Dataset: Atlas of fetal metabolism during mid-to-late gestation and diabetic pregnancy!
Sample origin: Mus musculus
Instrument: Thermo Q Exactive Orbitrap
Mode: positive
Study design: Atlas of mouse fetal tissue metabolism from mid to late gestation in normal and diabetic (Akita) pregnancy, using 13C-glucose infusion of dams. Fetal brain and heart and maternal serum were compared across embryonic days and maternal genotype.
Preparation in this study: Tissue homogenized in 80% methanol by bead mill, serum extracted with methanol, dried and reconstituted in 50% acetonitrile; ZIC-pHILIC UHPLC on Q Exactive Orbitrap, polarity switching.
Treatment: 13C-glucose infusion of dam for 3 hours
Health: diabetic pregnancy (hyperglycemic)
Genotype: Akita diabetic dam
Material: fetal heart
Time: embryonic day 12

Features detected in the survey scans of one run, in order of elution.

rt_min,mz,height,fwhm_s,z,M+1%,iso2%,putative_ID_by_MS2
1.73,309.2258,1.3e6,17,1,16,-,
1.73,544.3380,1.3e6,22,1,37,-,
1.73,282.2473,9.6e5,25,-,-,-,
1.73,522.3542,9.2e5,17,-,-,-,
1.73,279.0927,8.3e5,19,-,-,-,
1.73,360.1999,8.3e5,14,-,-,-,
1.73,198.1846,7.8e5,30,-,-,-,
1.73,249.1688,7.3e5,22,-,-,-,
1.73,266.1953,7.1e5,14,-,-,-,
1.73,228.1951,6.3e5,22,-,-,-,
1.73,507.4868,5.5e5,19,1,45,-,
1.73,91.2861,5.3e5,22,-,-,-,
1.73,273.2892,4.5e5,25,-,-,-,
1.73,280.2325,4.1e5,22,-,-,-,
1.73,426.3561,3.8e5,19,-,-,-,
1.73,214.1794,3.6e5,14,-,-,-,
1.73,272.2574,3.4e5,14,-,-,-,
1.73,291.2418,3.4e5,19,-,-,-,
1.73,191.1634,3.4e5,17,-,-,-,
1.73,482.3223,2.9e5,17,-,-,-,
1.73,118.0649,2.7e5,28,-,-,-,
1.73,233.1655,2.7e5,17,-,-,-,
1.73,526.2913,2.5e5,19,-,-,-,
1.73,149.1320,2.4e5,22,-,-,-,
1.73,135.1164,2.0e5,33,-,-,-,
1.73,494.3228,1.9e5,14,-,-,-,
1.78,163.1323,8.2e6,14,1,9,-,
1.78,496.3379,3.9e6,19,1,31,5,LPC 16:0; C24H50NO7P [M+H]+
1.78,258.2782,3.5e6,19,1,17,-,
1.78,180.1588,2.2e6,14,-,-,-,
1.78,282.2206,1.1e6,39,-,-,-,
1.78,520.3380,1.0e6,22,-,-,-,
1.78,282.2431,6.8e5,42,-,-,-,
1.78,282.3084,6.6e5,39,-,-,-,
1.78,372.3093,6.1e5,20,-,-,-,
1.78,191.1271,5.5e5,11,-,-,-,
1.78,371.3253,4.5e5,14,-,-,-,
1.78,329.3150,3.7e5,17,-,-,-,
1.78,200.1638,3.1e5,20,-,-,-,
1.78,280.2922,3.0e5,23,-,-,-,
1.78,432.2787,2.9e5,17,-,-,-,
1.78,172.1690,2.7e5,28,-,-,-,
1.78,107.0702,2.6e5,14,-,-,-,
1.78,213.1478,2.2e5,20,-,-,-,
1.78,278.1849,2.2e5,19,-,-,-,
1.78,442.3502,2.0e5,11,-,-,-,
1.78,199.1321,2.0e5,23,-,-,-,
1.82,230.2471,7.5e6,14,1,14,-,
1.82,186.1483,1.5e6,17,-,-,-,
1.82,300.2886,5.6e5,33,-,-,-,
1.82,244.1901,5.3e5,11,-,-,-,
1.82,155.1061,5.1e5,25,-,-,-,
1.82,198.1482,3.1e5,20,-,-,-,
1.82,450.1741,3.1e5,14,-,-,-,
1.82,229.1427,2.9e5,14,-,-,-,
1.82,215.1271,2.8e5,14,-,-,-,
1.82,370.2935,2.6e5,14,-,-,-,
1.82,245.1852,2.6e5,11,-,-,-,
1.82,123.0802,2.6e5,20,-,-,-,
1.82,398.3245,2.5e5,17,-,-,-,
1.87,172.1326,4.5e6,20,1,10,-,C9H18NO2+
1.87,241.1901,3.8e6,11,1,14,-,
1.87,301.2838,2.1e6,14,1,17,-,
1.87,343.2942,1.6e6,14,1,22,-,
1.87,193.1429,1.1e6,14,-,-,-,
1.87,170.1533,7.8e5,30,-,-,-,
1.87,233.1277,7.7e5,14,-,-,-,
1.87,212.1637,6.6e5,17,-,-,-,
1.87,416.3352,5.4e5,11,-,-,-,
1.87,344.2262,5.4e5,8,-,-,-,
1.87,315.1325,4.8e5,8,-,-,-,
1.87,109.1011,3.7e5,30,-,-,-,
1.87,221.1641,3.6e5,8,-,-,-,
1.87,434.1791,3.1e5,31,-,-,-,
1.87,182.1534,2.9e5,30,-,-,-,
1.92,302.1949,6.6e6,11,1,16,-,
1.92,152.1276,2.0e6,11,-,-,-,
1.92,229.1902,1.2e6,11,-,-,-,
1.92,190.1432,1.2e6,11,-,-,-,
1.92,158.1171,6.8e5,20,-,-,-,
1.92,188.1640,4.8e5,14,-,-,-,
1.92,231.1695,4.1e5,8,-,-,-,
1.92,313.3199,4.0e5,42,-,-,-,
1.92,185.1166,2.2e5,14,-,-,-,
1.92,230.1390,2.2e5,52,-,-,-,
1.92,197.1165,2.1e5,14,-,-,-,
1.92,274.1639,1.9e5,8,-,-,-,
1.96,192.1589,1.6e8,11,1,10,-,Triisopropanolamine; C9H21NO3 [M+H]+
1.96,201.1591,5.2e7,8,-,-,-,
1.96,184.1327,3.9e6,8,-,-,-,
1.96,256.1299,3.1e6,11,-,-,-,
1.96,174.1483,2.2e6,11,-,-,-,
1.96,221.1691,2.0e6,17,2,27,-,
1.96,285.2887,1.5e6,26,-,-,-,
1.96,156.1378,8.7e5,39,-,-,-,
1.96,239.1480,7.6e5,8,-,-,-,
1.96,88.0752,4.7e5,8,-,-,-,
1.96,202.1431,4.5e5,17,-,-,-,
1.96,218.1380,4.2e5,12,-,-,-,
1.96,183.1011,4.1e5,17,-,-,-,
1.96,193.1558,4.0e5,8,-,-,-,
1.96,285.1321,3.5e5,18,-,-,-,
1.96,244.1535,3.3e5,11,-,-,-,
1.96,196.0962,2.7e5,8,-,-,-,
1.96,216.1588,2.7e5,11,-,-,-,
1.96,186.1119,2.3e5,12,-,-,-,
1.96,204.1225,2.2e5,64,-,-,-,C9H18NO4+
2.01,200.1447,1.7e6,18,-,-,-,
2.01,247.1657,1.5e6,12,-,-,-,
2.01,301.1269,6.2e5,12,-,-,-,
2.01,199.1482,4.7e5,21,-,-,-,
2.01,260.1848,2.8e5,25,-,-,-,
2.06,171.1123,2.1e6,83,1,9,-,C8H15N2O2+
2.06,187.1436,1.3e6,25,-,-,-,
2.06,304.2598,7.3e5,39,-,-,-,
2.06,114.0913,6.5e5,27,-,-,-,
2.06,302.2443,5.2e5,52,-,-,-,
2.06,124.0867,2.0e5,21,-,-,-,
2.11,188.1276,6.3e5,59,-,-,-,
2.11,170.1171,5.2e5,56,-,-,-,
2.11,342.3101,2.9e5,58,1,28,-,
2.11,385.3411,2.8e5,53,1,42,-,
2.11,190.1068,2.7e5,311,-,-,-,C8H16NO4+
2.16,104.0707,1.2e6,174,-,-,-,C4H10NO2+
2.16,462.2964,3.0e5,13,1,20,-,
2.21,198.0520,4.2e6,22,1,5,-,C5H13NO5P+
2.21,181.0255,2.5e6,22,1,6,-,
2.21,222.0519,4.2e5,22,-,-,-,
2.21,151.0961,2.5e5,28,-,-,-,
2.21,156.1015,2.0e5,56,-,-,-,
2.21,383.3254,1.9e5,44,-,-,-,
2.21,173.1280,1.9e5,31,-,-,-,
2.27,208.1538,6.8e5,44,1,11,-,
2.27,381.2961,3.7e5,65,1,21,-,
2.32,298.0957,1.1e6,38,1,15,-,
2.37,120.0555,3.7e5,22,-,-,-,
2.37,296.0976,1.9e5,38,-,-,-,
2.42,272.2940,2.2e5,44,-,-,-,
2.48,282.2214,1.8e5,19,-,-,-,
2.53,123.0552,5.2e6,28,1,6,-,C6H6N2O [M+H]+
2.58,130.0860,2.8e5,31,-,-,-,C6H12NO2+
2.63,202.1796,2.1e6,38,1,12,-,4-Hydroxy-1-(2-hydroxyethyl)-2;2;6;6-tetramethylpiperidine; C11H23NO2 [M+H]+
2.68,244.2627,6.3e5,79,1,16,-,
2.68,153.0654,4.9e5,31,1,7,-,
3.05,232.1536,5.0e5,50,1,14,10,
3.21,242.0992,1.2e6,51,1,10,-,
3.26,150.1121,2.1e5,44,-,-,-,
3.31,200.0913,4.2e5,57,1,11,-,
3.36,134.0268,2.8e5,38,-,-,-,
3.42,268.1031,2.3e6,41,1,12,3,C10H14N5O4+
3.47,220.1172,1.2e7,54,1,10,1,pantothenic acid; C9H17NO5 [M+H]+
3.52,160.0964,6.4e5,60,-,-,-,
3.52,239.1382,4.5e5,293,-,-,-,C12H19N2O3+
3.52,202.1068,2.1e5,57,-,-,-,
3.58,144.0652,3.8e5,51,1,14,-,
3.68,136.0615,5.2e6,32,1,6,-,
3.68,132.0653,3.5e5,54,1,8,-,C5H10NO3+
3.74,258.1692,4.3e5,16,1,14,-,
3.74,162.0757,3.1e5,48,-,-,-,
3.74,215.1385,3.0e5,19,1,9,-,
3.84,218.1381,3.7e5,45,-,-,-,
3.89,114.0662,1.9e6,32,1,5,1,C4H8N3O+
3.89,180.0320,3.7e5,29,1,6,4,C5H10NO4S+
3.89,229.1540,3.6e5,48,1,13,-,
3.95,158.1172,6.9e5,39,1,9,-,C8H16NO2+
3.95,377.1727,2.7e5,23,1,17,-,
4.00,166.0858,1.5e7,23,1,12,-,C9H12NO2+
4.00,120.0807,1.7e6,23,1,8,-,C8H10N+
4.05,241.1538,7.8e5,119,1,13,-,C12H21N2O3+
4.11,184.1175,5.6e5,33,1,7,-,
4.17,189.0728,5.0e5,29,1,7,-,
4.17,362.0846,3.8e5,42,1,13,4,
4.22,137.0805,2.5e6,26,1,6,1,
4.22,154.1070,8.1e5,26,1,6,-,
4.22,88.0760,7.9e5,10,1,7,-,
4.22,119.0702,2.1e5,26,1,5,-,
4.27,262.1640,2.2e5,42,1,12,-,
4.38,137.0455,1.9e6,32,1,7,-,
4.38,228.0971,2.4e5,32,1,14,-,
4.44,144.1015,1.7e6,26,1,7,-,C7H14NO2+
4.44,268.1394,3.5e5,29,1,14,-,
4.44,219.0968,1.9e5,32,1,27,32,
4.49,133.1049,1.4e6,42,1,3,-,
4.49,209.0914,8.1e5,26,1,12,-,Kynurenine; C10H12N2O3 [M+H]+
4.60,121.0719,1.1e6,22,1,7,-,
4.60,204.1146,2.0e5,26,-,-,-,
4.60,204.1125,1.8e5,32,-,-,-,
4.65,204.1224,2.3e7,35,1,12,10,C9H18NO4+
4.65,132.1016,1.9e7,42,1,0,-,
4.65,86.0968,6.8e5,42,1,6,-,
4.76,676.2067,2.9e5,35,1,47,14,
4.76,343.1884,2.8e5,55,-,-,-,
4.76,118.0721,2.5e5,9,1,6,-,
4.81,118.0812,2.3e5,26,-,-,-,
4.86,118.0862,4.1e7,32,1,6,-,C5H12NO2+
4.86,150.0579,1.3e7,26,1,6,4,Methionine; C5H11NO2S [M+H]+
4.86,133.0315,1.0e6,16,1,6,5,
4.86,112.0506,3.7e5,22,1,7,-,
4.86,361.1448,2.1e5,32,1,15,12,
4.91,248.1484,2.5e6,32,1,13,4,CAR 4:0;O; C11H21NO5 [M+H]+
4.91,118.0726,3.1e5,13,1,5,-,
4.91,118.0819,3.0e5,29,-,-,-,
4.91,118.1007,2.8e5,32,1,6,-,
4.91,118.0827,2.5e5,23,-,-,-,
4.97,148.0600,3.3e5,32,1,7,23,
4.97,227.0783,2.1e5,16,-,-,-,
4.97,617.1778,2.1e5,109,-,-,-,
4.97,201.0864,2.0e5,32,1,19,12,
5.03,118.0715,2.5e5,20,-,-,-,
5.08,205.0966,3.5e6,29,1,12,-,C11H13N2O2+
5.08,188.0701,1.2e6,29,1,12,-,
5.13,416.1835,2.9e5,23,1,20,-,
5.18,405.1407,8.8e5,19,1,18,3,
5.18,332.1456,7.9e5,19,1,11,-,
5.18,350.1020,7.5e5,19,1,13,5,
5.18,139.0498,5.8e5,25,1,6,-,
5.18,616.1745,4.8e5,106,-,-,-,
5.18,315.1572,4.3e5,51,1,11,6,
5.24,201.0517,1.0e7,22,1,5,1,
5.24,134.1173,1.9e6,32,1,6,-,
5.24,223.0334,1.6e6,32,1,5,1,
5.24,423.0776,1.3e6,22,1,11,3,
5.24,401.0958,1.3e6,19,1,11,3,
5.24,304.1144,1.2e6,22,1,9,2,
5.24,138.0546,1.1e6,28,1,7,3,C7H8NO2+
5.24,434.1205,8.2e5,28,1,14,4,
5.24,218.0781,5.6e5,22,1,5,-,
5.24,816.2191,2.4e5,25,1,46,12,
5.24,371.1564,2.2e5,22,1,13,-,
5.24,838.2009,2.1e5,32,1,48,13,
5.40,318.1301,1.8e6,16,1,12,2,
5.40,244.0921,8.0e5,25,1,10,-,
5.40,148.0964,7.1e5,25,1,6,-,
5.45,104.0707,1.3e6,48,-,-,-,
5.45,212.0902,2.7e5,48,-,-,-,
5.50,119.0895,7.9e5,28,1,2,-,
5.50,378.1315,4.6e5,25,1,17,4,
5.50,329.1728,3.9e5,22,1,11,4,
5.55,170.0919,8.7e5,10,1,11,-,
5.55,72.0813,4.0e5,22,1,5,-,
5.55,733.2529,2.0e5,22,1,50,12,
5.55,173.0916,2.0e5,28,1,8,-,
5.61,130.0860,1.5e6,22,1,8,-,C6H12NO2+
5.66,170.0919,1.4e6,16,1,7,-,C7H12N3O2+
5.66,152.0562,5.8e5,23,1,7,-,
5.71,133.0604,2.5e5,10,-,-,-,
5.77,116.0705,5.8e7,9,1,7,1,
5.82,116.0556,5.5e5,10,-,-,-,
5.88,116.0656,1.2e6,19,1,8,-,
5.88,133.0604,4.6e5,23,1,5,-,
5.88,189.1227,2.0e5,26,-,-,-,
5.93,117.0738,9.0e6,26,1,7,5,
5.93,118.0771,2.1e6,26,1,2,6,
5.93,116.0850,7.2e5,32,1,9,-,
5.93,116.0581,7.0e5,13,1,6,-,
5.93,116.1040,6.5e5,16,1,7,-,
5.93,731.2373,3.7e5,26,1,47,-,
5.93,160.0964,2.5e5,26,1,9,-,
5.93,116.0819,1.9e5,22,-,-,-,
5.98,116.0672,2.4e6,20,1,4,27,
5.98,231.1331,1.8e6,23,1,12,3,C10H19N2O4+
5.98,234.0763,1.3e6,87,1,8,-,
5.98,70.0657,8.2e5,13,1,6,-,
5.98,116.0368,6.6e5,19,1,7,-,
5.98,117.0676,5.1e5,26,-,-,-,
5.98,138.0521,4.7e5,26,1,8,-,
5.98,250.0501,3.9e5,42,1,9,11,C7H17KNO4S+
5.98,116.0642,3.6e5,23,-,-,-,
5.98,136.0753,2.4e5,23,-,-,-,
5.98,165.0542,1.9e5,26,-,-,-,
6.03,182.0807,2.9e6,29,1,9,-,Tyrosine; C9H11NO3 [M+H]+
6.03,327.1571,2.3e6,35,1,13,4,
6.03,116.0664,1.2e6,26,1,7,-,
6.03,116.0843,9.5e5,23,-,-,-,
6.03,116.0746,7.0e5,32,-,-,-,
6.03,116.1033,4.8e5,29,1,9,-,
6.03,116.0530,3.9e5,23,-,-,-,
6.03,229.1539,3.4e5,29,1,14,-,
6.03,116.0785,2.2e5,26,-,-,-,
6.09,122.0809,1.2e6,10,-,-,-,
6.09,116.0569,7.3e5,26,1,6,-,
6.09,116.0627,3.1e5,32,-,-,-,
6.09,116.0797,2.6e5,22,-,-,-,
6.09,116.0870,2.6e5,19,-,-,-,
6.09,161.0915,1.9e5,25,-,-,-,
6.14,146.0807,5.5e5,26,1,6,-,
6.14,116.0376,5.4e5,16,-,-,-,
6.14,166.0526,5.1e5,22,-,-,-,
6.19,116.0756,3.4e5,35,-,-,-,
6.19,143.0811,2.6e5,29,-,-,-,
6.25,122.0810,3.0e6,19,1,4,-,
6.25,162.0891,1.1e6,29,1,7,-,
6.25,162.1047,1.1e6,23,-,-,-,
6.25,333.1677,6.3e5,23,1,12,-,
6.25,162.0982,6.2e5,16,-,-,-,
6.25,197.0890,3.5e5,19,-,-,-,
6.25,162.1230,2.8e5,19,-,-,-,
6.25,160.1104,2.2e5,29,-,-,-,
6.30,162.1119,1.8e8,26,1,8,1,C7H16NO3+
6.30,160.1329,3.5e7,26,1,8,3,
6.30,163.1092,6.9e5,26,-,-,-,
6.35,175.1072,3.1e6,19,1,7,-,
6.35,146.1172,2.1e6,23,1,7,-,C7H16NO2+
6.35,117.0739,1.9e6,13,-,-,-,
6.35,162.1058,1.4e6,26,-,-,-,
6.35,162.0562,5.9e5,23,-,-,-,
6.35,162.0859,4.8e5,26,1,15,-,
6.35,162.1662,4.7e5,16,-,-,-,
6.35,162.0828,3.6e5,23,-,-,-,
6.35,160.1254,2.3e5,26,-,-,-,
6.35,160.1546,2.0e5,23,-,-,-,
6.41,104.0707,2.1e6,42,1,5,-,
6.41,247.0569,5.9e5,23,1,7,-,
6.41,162.0943,2.3e5,29,-,-,-,
6.41,269.0386,2.0e5,20,-,-,-,
6.52,284.1329,7.6e5,23,1,10,5,C10H22NO8+
6.62,118.0862,1.5e6,48,-,-,-,
6.62,349.1163,1.0e6,22,1,14,4,C12H21N4O6S+
6.62,315.1572,3.7e5,48,-,-,-,
6.68,282.1174,1.0e6,22,1,31,19,
6.68,288.1374,5.0e5,22,1,5,-,
6.68,183.0859,2.2e5,25,1,19,12,
6.73,212.0944,2.2e7,63,1,7,5,C7H18NO4S+
6.73,205.0678,1.2e6,22,1,17,11,
6.73,304.0991,5.7e5,19,1,31,16,
6.73,211.0879,4.1e5,22,-,-,-,
6.73,229.1176,3.5e5,51,1,10,-,
6.73,252.1069,3.2e5,25,-,-,-,
6.73,134.0809,3.0e5,25,1,5,-,
6.73,310.1193,2.1e5,19,-,-,-,
6.73,148.0964,1.8e5,29,-,-,-,
6.78,331.1521,4.4e5,22,1,10,-,
6.78,191.1021,3.6e5,22,1,7,-,
6.78,164.0289,1.8e5,16,-,-,-,
6.84,120.0654,1.9e7,19,1,0,1,C4H10NO3+
6.84,233.0625,1.2e6,16,1,12,4,
6.84,102.0551,1.0e6,19,1,5,-,
6.84,121.0687,8.3e5,19,1,12,-,
6.84,74.0605,3.7e5,22,1,3,-,
6.84,203.0521,3.5e5,35,-,-,-,
6.84,276.1905,2.5e5,19,1,14,-,
6.84,290.1336,2.3e5,22,1,23,13,
6.89,263.0729,4.4e5,16,-,-,-,
6.89,228.1070,3.3e5,25,1,16,-,
6.94,245.0794,6.6e5,16,-,-,-,
6.94,495.1077,2.3e5,13,-,-,-,
6.94,523.0462,1.9e5,13,-,-,-,
6.99,773.0751,2.0e5,9,-,-,-,
7.05,309.1279,4.0e5,25,-,-,-,
7.05,315.1479,2.1e5,25,-,-,-,
7.05,336.0859,2.0e5,25,-,-,-,
7.10,108.0114,1.7e6,25,-,-,-,
7.10,167.0480,5.6e5,22,-,-,-,C4H11N2O3S+
7.10,148.0034,4.2e5,41,-,-,-,
7.10,626.0786,3.8e5,19,1,17,25,
7.10,501.0640,3.7e5,22,1,13,18,
7.10,130.0488,2.4e5,25,-,-,-,
7.10,343.1521,2.3e5,19,1,15,-,
7.15,258.1090,1.3e8,22,1,9,1,C8H21NO6P+
7.15,126.0218,4.1e7,22,1,2,5,
7.15,132.0656,8.2e6,19,1,5,1,
7.15,251.0358,7.6e6,19,1,4,9,C4H15N2O6S2+
7.15,143.0481,3.6e6,22,1,3,5,
7.15,376.0497,9.8e5,19,1,6,13,
7.15,284.1053,4.6e5,19,-,-,-,
7.15,362.0822,4.0e5,19,-,-,-,
7.15,127.0211,3.0e5,22,-,-,-,
7.15,124.9987,2.9e5,22,-,-,-,
7.15,393.0763,2.5e5,15,-,-,-,
7.15,518.0907,2.1e5,22,-,-,-,
7.15,104.1072,2.0e5,22,-,-,-,
7.20,215.0689,2.9e6,18,1,14,8,
7.20,218.0789,8.7e5,15,-,-,-,
7.20,258.0977,7.6e5,22,-,-,-,
7.20,150.0856,5.7e5,15,-,-,-,
7.20,259.1068,4.5e5,22,-,-,-,
7.20,132.1160,4.2e5,25,-,-,-,
7.20,465.0972,3.8e5,18,1,19,-,
7.20,258.1274,2.9e5,22,-,-,-,
7.20,590.1118,2.3e5,18,1,30,-,
7.20,262.1022,2.1e5,12,-,-,-,
7.20,715.1260,1.8e5,15,1,31,-,
7.25,93.0652,3.9e6,22,-,-,-,
7.25,147.0943,2.5e5,25,-,-,-,
7.25,132.0541,2.0e5,31,-,-,-,
7.30,147.0759,5.3e7,12,-,-,-,
7.30,132.0667,3.8e6,19,-,-,-,
7.30,133.0734,2.8e6,15,1,5,-,
7.30,132.0925,1.4e6,19,1,5,-,
7.30,132.0564,9.6e5,12,-,-,-,
7.30,389.1779,4.6e5,15,-,-,-,
7.30,106.0863,3.1e5,22,-,-,-,
7.30,151.0893,3.1e5,12,-,-,-,
7.36,132.0764,2.5e8,22,1,0,-,
7.36,133.0797,1.2e7,22,1,2,-,
7.36,90.0552,1.1e7,25,1,12,9,
7.36,263.1452,6.3e5,16,1,11,-,C8H19N6O4+
7.41,132.0721,1.5e6,22,-,-,-,
7.41,132.0601,1.5e6,19,-,-,-,
7.41,132.0941,1.3e6,19,1,6,-,
